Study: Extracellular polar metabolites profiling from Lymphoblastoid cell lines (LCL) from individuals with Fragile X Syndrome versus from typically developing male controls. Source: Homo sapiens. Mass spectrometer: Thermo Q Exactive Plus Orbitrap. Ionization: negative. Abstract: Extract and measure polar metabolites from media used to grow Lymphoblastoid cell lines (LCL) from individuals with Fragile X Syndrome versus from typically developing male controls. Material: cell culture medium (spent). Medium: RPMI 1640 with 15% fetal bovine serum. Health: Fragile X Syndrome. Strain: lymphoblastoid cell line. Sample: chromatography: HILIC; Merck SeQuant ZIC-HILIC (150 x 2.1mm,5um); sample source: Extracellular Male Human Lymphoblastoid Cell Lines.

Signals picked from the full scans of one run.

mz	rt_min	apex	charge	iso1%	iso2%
94.979	12.21	3.5e6	-	-	-
89.023	12.21	3.2e6	-	-	-
96.968	12.26	7.3e5	-	-	-
78.958	12.26	4.8e5	-	-	-
109.039	12.31	7.7e5	-	-	-
109.039	12.38	5.1e5	-	-	-
89.023	12.43	2.7e6	-	-	-
89.023	12.48	2.7e6	-	-	-
83.024	12.50	5.8e5	-	-	-
96.968	12.55	6.9e5	-	-	-
145.097	12.60	5.3e6	-	-	-
94.979	12.60	3.7e6	-	-	-
89.023	12.60	3.2e6	-	-	-
76.969	12.60	8.5e5	-	-	-
94.979	12.72	3.5e6	-	-	-
83.024	12.84	6.3e5	-	-	-
109.039	12.87	1.0e6	-	-	-
91.029	12.87	4.8e5	1	7	-
80.964	12.87	4.6e5	-	-	-
76.969	12.89	9.3e5	-	-	-
94.979	12.92	3.7e6	-	-	-
89.023	12.94	2.7e6	-	-	-
76.969	13.04	9.1e5	-	-	-
258.082	13.04	4.6e5	-	-	-
157.122	13.06	6.5e5	-	-	-
369.198	13.07	1.1e6	-	-	-
131.081	13.08	5.9e6	1	6	1
89.023	13.08	3.0e6	-	-	-
173.103	13.11	2.1e7	1	7	-
156.077	13.11	6.0e5	-	-	-
521.328	13.11	5.9e5	-	-	-
91.029	13.16	4.8e5	-	-	-
94.979	13.21	4.0e6	-	-	-
76.969	13.21	9.3e5	-	-	-
107.035	13.23	2.3e6	1	5	-
109.039	13.23	1.0e6	-	-	-
145.051	13.23	9.6e5	1	6	5
131.035	13.23	8.6e5	1	7	23
122.035	13.23	5.7e5	-	-	-
148.050	13.23	5.6e5	-	-	-
96.968	13.23	5.2e5	-	-	-
134.035	13.23	5.1e5	-	-	-
157.051	13.23	4.9e5	-	-	-
80.964	13.23	4.8e5	-	-	-
195.085	13.25	5.2e5	-	-	-
94.979	13.30	3.7e6	-	-	-
76.969	13.40	8.7e5	-	-	-
83.024	13.40	6.4e5	-	-	-
80.964	13.57	4.7e5	-	-	-
89.023	13.62	2.4e6	-	-	-
89.023	13.86	2.4e6	-	-	-
109.039	13.86	9.0e5	-	-	-
83.024	13.86	6.1e5	-	-	-
80.964	13.88	4.7e5	-	-	-
146.965	13.98	5.0e5	-	-	-
94.979	14.13	3.5e6	-	-	-
94.979	14.28	3.5e6	-	-	-
109.039	14.28	9.7e5	-	-	-
91.029	14.28	4.8e5	1	7	-
89.023	14.30	2.4e6	-	-	-
83.024	14.32	6.2e5	-	-	-
109.039	14.40	7.1e5	-	-	-
94.979	14.52	3.7e6	-	-	-
91.029	14.54	5.2e5	-	-	-
109.039	14.57	9.6e5	-	-	-
83.024	14.57	6.8e5	1	3	-
146.965	14.57	5.5e5	-	-	-
94.979	14.67	3.4e6	-	-	-
109.039	14.71	9.8e5	-	-	-
83.024	14.71	7.3e5	-	-	-
76.969	14.79	8.9e5	-	-	-
94.979	14.81	3.5e6	-	-	-
94.979	14.93	3.6e6	-	-	-
83.024	15.10	5.9e5	-	-	-
91.029	15.10	4.6e5	-	-	-
109.039	15.23	9.1e5	-	-	-
83.024	15.23	6.7e5	-	-	-
94.979	15.25	3.4e6	-	-	-
109.039	15.37	1.0e6	-	-	-
83.024	15.37	7.6e5	-	-	-
91.029	15.37	4.7e5	-	-	-
94.979	15.42	3.5e6	-	-	-
83.024	15.47	5.8e5	-	-	-
89.023	15.54	2.0e6	-	-	-
146.965	15.62	6.8e5	-	-	-
109.039	15.67	9.1e5	-	-	-
83.024	15.67	7.1e5	-	-	-
114.055	15.76	5.0e5	-	-	-
89.023	15.81	2.2e6	-	-	-
80.964	15.81	4.8e5	-	-	-
106.040	15.88	3.9e6	-	-	-
109.039	15.88	1.4e6	-	-	-
83.024	15.88	9.0e5	1	3	-
134.035	15.88	5.8e5	-	-	-
136.050	15.88	5.5e5	-	-	-
109.039	15.96	9.5e5	-	-	-
83.024	15.98	7.1e5	-	-	-
109.039	16.06	1.0e6	-	-	-
109.039	16.15	9.0e5	-	-	-
83.024	16.28	6.2e5	-	-	-
